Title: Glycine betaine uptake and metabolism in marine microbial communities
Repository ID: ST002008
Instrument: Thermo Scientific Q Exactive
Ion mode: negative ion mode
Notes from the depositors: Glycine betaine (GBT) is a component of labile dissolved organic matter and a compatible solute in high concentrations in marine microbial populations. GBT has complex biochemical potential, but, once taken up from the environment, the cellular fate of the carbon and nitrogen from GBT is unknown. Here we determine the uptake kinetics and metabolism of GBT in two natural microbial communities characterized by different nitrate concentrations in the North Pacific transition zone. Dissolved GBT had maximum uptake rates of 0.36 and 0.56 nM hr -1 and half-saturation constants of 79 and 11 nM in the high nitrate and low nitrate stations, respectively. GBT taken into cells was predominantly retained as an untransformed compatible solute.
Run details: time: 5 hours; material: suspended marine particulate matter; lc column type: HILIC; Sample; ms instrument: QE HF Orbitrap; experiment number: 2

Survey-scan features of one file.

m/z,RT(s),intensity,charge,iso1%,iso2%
61.0015,1032,1.0e6,-,-,-
128.0340,1032,8.8e4,-,-,-
244.9031,1035,1.3e5,-,-,-
190.9742,1035,1.3e5,-,-,-
66.0085,1036,1.2e6,-,-,-
90.0085,1036,9.1e5,-,-,-
97.0395,1036,5.6e5,-,-,-
120.0191,1036,2.4e5,-,-,-
158.0462,1036,1.8e5,-,-,-
127.0501,1036,1.5e5,-,-,-
174.0777,1036,1.1e5,-,-,-
61.0367,1037,2.2e5,-,-,-
89.0232,1037,1.1e5,-,-,-
60.9666,1038,6.4e5,-,-,-
228.0888,1038,2.0e5,-,-,-
225.0890,1038,1.5e5,-,-,-
213.0885,1038,1.4e5,-,-,-
61.0271,1039,3.3e5,-,-,-
129.0910,1039,1.4e5,-,-,-
80.0105,1039,1.3e5,-,-,-
171.1381,1040,1.6e5,-,-,-
94.9918,1041,1.5e5,-,-,-
214.0799,1042,2.0e5,-,-,-
214.9332,1045,1.7e5,-,-,-
123.9009,1045,1.5e5,-,-,-
165.0184,1045,1.4e5,-,-,-
61.0015,1047,1.1e6,-,-,-
69.0081,1047,2.1e5,-,-,-
190.9742,1048,1.1e5,-,-,-
61.0266,1051,2.9e5,-,-,-
171.1382,1051,1.1e5,-,-,-
72.9918,1052,1.5e5,-,-,-
141.0004,1052,9.9e4,-,-,-
112.0392,1052,9.0e4,-,-,-
204.0886,1053,1.5e5,-,-,-
92.0493,1054,1.8e5,-,-,-
148.0506,1055,9.0e5,-,-,-
171.0667,1055,6.1e5,-,-,-
186.0778,1055,4.5e5,-,-,-
166.0613,1055,3.1e5,-,-,-
160.0620,1055,2.3e5,-,-,-
201.0775,1055,2.1e5,-,-,-
98.0347,1055,1.7e5,-,-,-
179.0566,1055,1.6e5,-,-,-
116.9332,1055,9.8e4,-,-,-
131.0352,1056,1.0e6,-,-,-
122.0348,1056,8.2e5,-,-,-
134.0348,1056,8.0e5,-,-,-
130.0399,1056,7.8e5,-,-,-
105.0446,1056,7.7e5,-,-,-
188.0569,1056,2.0e5,-,-,-
185.0823,1056,1.7e5,-,-,-
178.0614,1056,1.6e5,-,-,-
165.0772,1056,1.3e5,-,-,-
176.0457,1056,1.2e5,-,-,-
162.0775,1056,1.0e5,-,-,-
66.0085,1057,1.1e6,-,-,-
65.9972,1057,6.0e5,-,-,-
69.0081,1057,4.1e5,-,-,-
73.0156,1057,2.7e5,-,-,-
88.0027,1057,1.8e5,-,-,-
63.9994,1057,1.5e5,-,-,-
101.0344,1057,1.4e5,-,-,-
134.9807,1057,1.3e5,-,-,-
174.9735,1057,9.3e4,-,-,-
60.8694,1059,6.1e5,-,-,-
135.9440,1060,1.9e5,-,-,-
138.0186,1061,1.1e5,-,-,-
202.0728,1062,5.3e5,-,-,-
190.0727,1062,3.9e5,-,-,-
210.0779,1062,3.4e5,-,-,-
184.0621,1062,3.1e5,-,-,-
225.0890,1062,2.7e5,-,-,-
228.0886,1062,2.5e5,-,-,-
156.0557,1062,2.3e5,-,-,-
200.0935,1062,2.1e5,-,-,-
121.0507,1063,9.7e5,-,-,-
118.0398,1063,9.6e5,-,-,-
171.0667,1063,9.0e5,-,-,-
105.0445,1063,8.8e5,-,-,-
175.0617,1063,8.3e5,-,-,-
159.0666,1063,8.1e5,-,-,-
157.0510,1063,7.8e5,-,-,-
133.0508,1063,7.3e5,-,-,-
150.0662,1063,7.1e5,-,-,-
186.0777,1063,6.9e5,-,-,-
187.0617,1063,6.9e5,-,-,-
162.0663,1063,6.5e5,-,-,-
149.0457,1063,5.6e5,-,-,-
189.0774,1063,5.5e5,-,-,-
177.0773,1063,4.8e5,-,-,-
119.0239,1063,4.0e5,-,-,-
144.0556,1063,4.0e5,-,-,-
160.0506,1063,3.9e5,-,-,-
173.0459,1063,3.8e5,-,-,-
198.0779,1063,3.8e5,-,-,-
216.0885,1063,3.7e5,-,-,-
146.0348,1063,3.3e5,-,-,-
173.0823,1063,3.0e5,-,-,-
146.0713,1063,2.7e5,-,-,-
174.0665,1063,2.5e5,-,-,-
158.0462,1063,2.4e5,-,-,-
150.0299,1063,2.3e5,-,-,-
160.0619,1063,2.1e5,-,-,-
165.0772,1063,2.0e5,-,-,-
120.0191,1063,2.0e5,-,-,-
164.0819,1063,2.0e5,-,-,-
227.7950,1063,1.8e5,-,-,-
135.0665,1063,1.7e5,-,-,-
200.0571,1063,1.7e5,-,-,-
82.0285,1064,1.0e6,-,-,-
107.0239,1064,9.4e5,-,-,-
81.0445,1064,8.7e5,-,-,-
95.0238,1064,8.3e5,-,-,-
82.0398,1064,7.5e5,-,-,-
123.0552,1064,7.3e5,-,-,-
124.0504,1064,7.1e5,-,-,-
111.0551,1064,6.7e5,-,-,-
110.0347,1064,6.7e5,-,-,-
108.0191,1064,6.3e5,-,-,-
65.9971,1064,6.2e5,-,-,-
125.0344,1064,5.9e5,-,-,-
138.0661,1064,5.7e5,-,-,-
147.0666,1064,5.2e5,-,-,-
121.0395,1064,5.1e5,-,-,-
97.0395,1064,5.1e5,-,-,-
99.0187,1064,4.9e5,-,-,-
69.0081,1064,4.6e5,-,-,-
137.0345,1064,4.4e5,-,-,-
139.0501,1064,3.9e5,-,-,-
113.0344,1064,3.6e5,-,-,-
152.0455,1064,3.5e5,-,-,-
140.0453,1064,3.5e5,-,-,-
123.0188,1064,3.1e5,-,-,-
111.0188,1064,3.1e5,-,-,-
135.0553,1064,3.1e5,-,-,-
183.0667,1064,3.0e5,-,-,-
205.0725,1064,2.8e5,-,-,-
135.0301,1064,2.8e5,-,-,-
96.0078,1064,2.8e5,-,-,-
191.0567,1064,2.7e5,-,-,-
117.0191,1064,2.6e5,-,-,-
138.0297,1064,2.6e5,-,-,-
104.0242,1064,2.5e5,-,-,-
204.0885,1064,2.5e5,-,-,-
193.0722,1064,2.4e5,-,-,-
76.0027,1064,2.1e5,-,-,-
84.0190,1064,2.0e5,-,-,-
100.0028,1064,1.8e5,-,-,-
176.0456,1064,1.8e5,-,-,-
177.0409,1064,1.7e5,-,-,-
239.1051,1064,1.7e5,-,-,-
98.0347,1064,1.7e5,-,-,-
211.0731,1064,1.6e5,-,-,-
110.0235,1064,1.6e5,-,-,-
79.0289,1064,1.6e5,-,-,-
137.0457,1064,1.6e5,-,-,-
129.0294,1064,1.2e5,-,-,-
207.0882,1064,1.2e5,-,-,-
67.0289,1064,2.9e5,-,-,-
94.0399,1064,1.1e5,-,-,-
133.0589,1065,1.7e5,-,-,-
151.0615,1065,1.5e5,-,-,-
90.0085,1067,7.7e5,-,-,-
172.0620,1067,4.6e5,-,-,-
133.0395,1067,3.7e5,-,-,-
147.0301,1067,2.0e5,-,-,-
230.1043,1067,1.6e5,-,-,-
171.1382,1067,1.4e5,-,-,-
120.0555,1068,1.1e6,-,-,-
130.0399,1068,9.2e5,-,-,-
116.0242,1068,3.4e5,-,-,-
89.0132,1068,3.1e5,-,-,-
213.0884,1068,1.8e5,-,-,-
265.9100,1068,1.4e5,-,-,-
272.9241,1068,1.4e5,-,-,-
60.8694,1069,7.3e5,-,-,-
141.0004,1069,1.0e5,-,-,-
339.9041,1070,2.1e5,-,-,-
123.9008,1070,1.5e5,-,-,-
163.0616,1073,1.2e6,-,-,-
92.0241,1073,1.2e6,-,-,-
90.0085,1073,7.8e5,-,-,-
159.0667,1073,7.6e5,-,-,-
93.0081,1073,5.9e5,-,-,-
172.0620,1073,4.1e5,-,-,-
205.1590,1073,1.4e5,-,-,-
60.9667,1074,1.1e6,-,-,-
76.0027,1074,2.6e5,-,-,-
177.0774,1075,4.1e5,-,-,-
133.0590,1075,1.6e5,-,-,-
222.9144,1075,1.5e5,-,-,-
162.9591,1075,1.0e5,-,-,-
166.0534,1075,9.8e4,-,-,-
346.8765,1075,9.0e4,-,-,-
131.0352,1076,1.1e6,-,-,-
148.0505,1076,1.1e6,-,-,-
162.0663,1076,5.1e5,-,-,-
134.0712,1076,3.1e5,-,-,-
213.0887,1076,2.0e5,-,-,-
